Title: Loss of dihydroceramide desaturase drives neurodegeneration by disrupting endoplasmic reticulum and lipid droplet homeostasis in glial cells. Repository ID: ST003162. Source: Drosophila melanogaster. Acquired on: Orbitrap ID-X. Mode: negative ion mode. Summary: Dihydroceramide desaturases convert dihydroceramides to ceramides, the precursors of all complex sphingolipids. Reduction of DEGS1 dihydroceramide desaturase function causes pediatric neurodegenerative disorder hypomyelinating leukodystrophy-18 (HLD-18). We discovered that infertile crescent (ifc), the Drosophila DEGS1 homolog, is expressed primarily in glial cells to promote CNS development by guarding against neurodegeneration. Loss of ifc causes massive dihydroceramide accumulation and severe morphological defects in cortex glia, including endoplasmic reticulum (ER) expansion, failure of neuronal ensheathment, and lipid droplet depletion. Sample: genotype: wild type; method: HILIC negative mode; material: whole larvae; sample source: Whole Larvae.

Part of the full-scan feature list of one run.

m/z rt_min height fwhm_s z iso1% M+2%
450.788 12.13 1.5e4 3 - - -
95.986 12.14 4.2e4 2 - - -
286.916 12.15 8.7e4 10 - - -
220.945 12.15 8.4e4 13 - - -
162.948 12.15 4.5e4 4 - - -
424.828 12.15 3.6e4 7 - - -
371.846 12.15 3.4e4 5 - - -
554.755 12.15 3.3e4 9 - - -
660.721 12.15 2.1e4 8 1 23 29
269.901 12.15 1.9e4 11 - - -
434.815 12.15 1.8e4 5 - - -
173.488 12.15 1.6e4 3 - - -
448.848 12.15 1.5e4 10 - - -
158.970 12.15 4.3e4 14 - - -
379.833 12.15 1.4e4 8 - - -
676.693 12.15 1.4e4 5 - - -
246.904 12.16 4.4e4 11 - - -
342.882 12.16 3.4e4 10 - - -
554.750 12.16 3.0e4 7 - - -
173.489 12.16 1.8e4 8 - - -
202.084 12.16 1.4e4 16 - - -
118.958 12.18 7.9e4 7 - - -
488.780 12.18 2.0e4 8 - - -
180.952 12.19 1.3e5 8 1 4 6
448.790 12.19 9.0e4 10 1 8 18
140.940 12.19 2.7e4 17 - - -
440.802 12.19 2.1e4 9 1 37 -
570.725 12.19 2.0e4 6 - - -
368.841 12.19 1.9e4 9 - - -
163.937 12.19 1.7e4 16 - - -
382.817 12.19 1.1e5 11 - - -
128.035 12.19 8.5e4 3 - - -
99.007 12.19 5.2e4 3 - - -
302.890 12.19 4.8e4 12 - - -
464.764 12.19 4.0e4 7 - - -
488.784 12.19 3.2e4 9 - - -
344.823 12.19 2.9e4 12 - - -
304.869 12.19 2.9e4 11 - - -
570.729 12.19 2.4e4 8 - - -
440.804 12.19 2.1e4 6 - - -
384.816 12.19 1.9e4 10 - - -
358.856 12.19 1.7e4 10 - - -
434.813 12.19 1.6e4 10 - - -
300.872 12.19 1.5e4 10 - - -
504.755 12.19 1.5e4 9 - - -
532.775 12.19 1.4e4 7 - - -
448.791 12.20 6.5e4 10 1 11 25
156.946 12.20 5.4e4 8 - - -
504.758 12.20 1.4e4 7 - - -
117.963 12.20 1.4e4 15 - - -
91.022 12.21 1.0e5 2 - - -
538.782 12.21 1.4e4 3 - - -
586.703 12.21 1.3e4 7 - - -
194.908 12.22 1.0e5 12 - - -
408.855 12.22 1.3e4 4 - - -
118.958 12.23 9.1e4 8 - - -
162.947 12.23 5.3e4 12 - - -
236.919 12.23 1.9e4 12 - - -
472.810 12.23 1.8e4 3 - - -
260.906 12.23 1.3e4 10 - - -
318.864 12.23 1.5e4 11 - - -
276.854 12.24 1.9e5 11 - - -
342.825 12.24 1.6e5 11 - - -
222.885 12.24 8.8e4 13 - - -
128.035 12.24 8.3e4 2 - - -
95.986 12.24 5.4e4 12 - - -
114.980 12.24 4.8e4 14 - - -
358.799 12.24 4.7e4 11 - - -
398.792 12.24 3.9e4 11 - - -
480.738 12.24 1.7e4 7 - - -
424.829 12.24 1.4e4 4 - - -
466.763 12.24 1.3e4 6 - - -
196.906 12.24 1.3e4 13 - - -
72.970 12.26 1.3e5 5 - - -
154.915 12.26 7.0e4 14 - - -
141.021 12.26 3.3e4 5 - - -
196.926 12.26 2.2e4 13 - - -
161.953 12.26 1.7e4 13 - - -
198.905 12.27 1.9e5 14 - - -
99.020 12.27 5.5e4 9 - - -
278.852 12.27 3.1e4 11 - - -
200.903 12.27 2.6e4 12 - - -
320.843 12.27 2.4e4 11 - - -
292.828 12.27 2.3e4 10 - - -
122.968 12.28 1.9e5 2 - - -
72.970 12.28 1.3e5 2 - - -
83.025 12.28 3.8e4 6 - - -
91.030 12.28 3.7e4 2 - - -
464.765 12.29 2.1e4 5 - - -
144.975 12.30 1.7e5 4 - - -
94.981 12.30 1.1e5 3 - - -
122.968 12.31 1.5e5 5 - - -
74.025 12.31 3.1e4 8 - - -
144.976 12.34 1.2e5 2 - - -
112.052 12.34 3.8e4 17 - - -
178.934 12.35 8.3e4 6 - - -
141.021 12.35 3.7e4 6 - - -
366.844 12.36 1.5e4 5 - - -
212.913 12.38 4.3e4 20 - - -
122.968 12.39 8.3e4 5 - - -
157.052 12.39 1.7e4 33 - - -
156.946 12.40 1.0e5 12 - - -
141.021 12.41 3.7e4 4 - - -
103.040 12.41 3.2e4 18 - - -
144.975 12.43 7.8e4 12 - - -
196.939 12.45 4.8e4 5 - - -
103.040 12.49 2.9e4 3 - - -
157.052 12.49 1.5e4 6 - - -
99.020 12.50 5.1e4 5 - - -
156.946 12.52 1.2e5 7 - - -
100.986 12.53 1.7e5 3 - - -
135.045 12.54 3.8e4 2 - - -
103.040 12.55 3.1e4 3 - - -
74.025 12.55 2.5e4 6 - - -
100.986 12.56 1.7e5 13 - - -
156.946 12.56 1.4e5 5 - - -
196.939 12.56 5.4e4 6 - - -
128.035 12.59 8.4e4 25 - - -
196.939 12.59 5.7e4 5 - - -
103.040 12.59 3.3e4 11 - - -
135.045 12.65 4.1e4 18 - - -
119.025 12.65 3.1e4 5 - - -
94.981 12.69 1.6e5 3 - - -
116.960 12.69 1.4e5 4 - - -
101.024 12.69 1.6e4 49 1 6 -
156.946 12.70 1.5e5 6 - - -
90.010 12.70 3.1e4 26 - - -
82.030 12.70 2.1e4 10 - - -
92.025 12.71 1.9e4 49 - - -
141.021 12.73 4.0e4 12 - - -
94.981 12.74 1.6e5 5 - - -
100.986 12.77 9.9e4 3 - - -
82.030 12.77 2.3e4 4 - - -
72.970 12.77 1.6e4 5 - - -
91.022 12.79 1.2e5 8 - - -
94.981 12.80 1.6e5 2 - - -
90.010 12.80 3.2e4 51 - - -
74.025 12.80 2.9e4 11 - - -
113.036 12.80 2.5e4 9 - - -
116.960 12.81 1.1e5 3 - - -
156.946 12.82 1.6e5 4 - - -
100.986 12.82 7.8e4 19 - - -
141.021 12.82 4.2e4 33 - - -
94.981 12.87 1.7e5 6 - - -
91.022 12.87 1.2e5 2 - - -
156.946 12.88 1.8e5 3 - - -
91.022 12.88 1.2e5 4 - - -
178.051 12.88 8.6e4 14 - - -
112.052 12.88 4.2e4 20 - - -
119.025 12.88 3.2e4 8 - - -
103.040 12.89 3.7e4 16 - - -
135.045 12.91 4.2e4 11 - - -
156.946 12.92 1.8e5 3 - - -
118.051 12.92 1.3e4 32 - - -
94.981 12.94 1.7e5 7 - - -
91.022 12.94 1.1e5 4 - - -
92.025 12.95 1.9e4 8 - - -
74.025 12.96 3.3e4 4 - - -
172.063 12.96 1.4e4 119 - - -
103.040 12.97 3.8e4 5 - - -
95.025 12.97 1.4e4 17 - - -
91.030 12.98 4.5e4 45 - - -
113.036 12.98 2.5e4 8 - - -
103.040 13.00 3.7e4 3 - - -
91.022 13.01 1.3e5 6 - - -
178.051 13.05 8.9e4 7 - - -
121.041 13.05 2.3e4 11 - - -
94.993 13.05 2.0e4 27 - - -
196.939 13.06 3.5e4 3 - - -
157.052 13.06 2.0e4 26 - - -
82.030 13.07 2.3e4 18 - - -
103.040 13.08 3.8e4 3 - - -
91.022 13.09 1.3e5 6 - - -
91.030 13.09 4.3e4 5 - - -
93.001 13.09 3.8e4 34 - - -
94.981 13.10 1.7e5 7 - - -
82.030 13.10 2.6e4 13 - - -
74.025 13.11 3.4e4 10 - - -
178.051 13.12 8.4e4 5 - - -
112.052 13.12 4.1e4 3 - - -
196.939 13.13 3.5e4 4 - - -
134.047 13.13 2.1e4 84 - - -
121.041 13.14 2.1e4 5 - - -
83.025 13.15 4.6e4 3 - - -
94.993 13.15 2.2e4 6 - - -
114.020 13.16 1.3e4 72 - - -
74.025 13.17 3.5e4 5 - - -
178.051 13.18 8.4e4 6 - - -
94.981 13.19 1.7e5 4 - - -
196.939 13.19 3.6e4 4 - - -
121.041 13.19 2.0e4 3 - - -
103.040 13.21 3.3e4 3 - - -
119.025 13.23 3.1e4 17 - - -
94.981 13.24 1.7e5 10 - - -
196.939 13.24 4.3e4 15 - - -
112.052 13.24 4.2e4 6 - - -
116.072 13.24 2.2e4 14 - - -
121.041 13.25 2.3e4 3 - - -
135.045 13.26 4.5e4 17 - - -
87.009 13.26 1.4e4 28 - - -
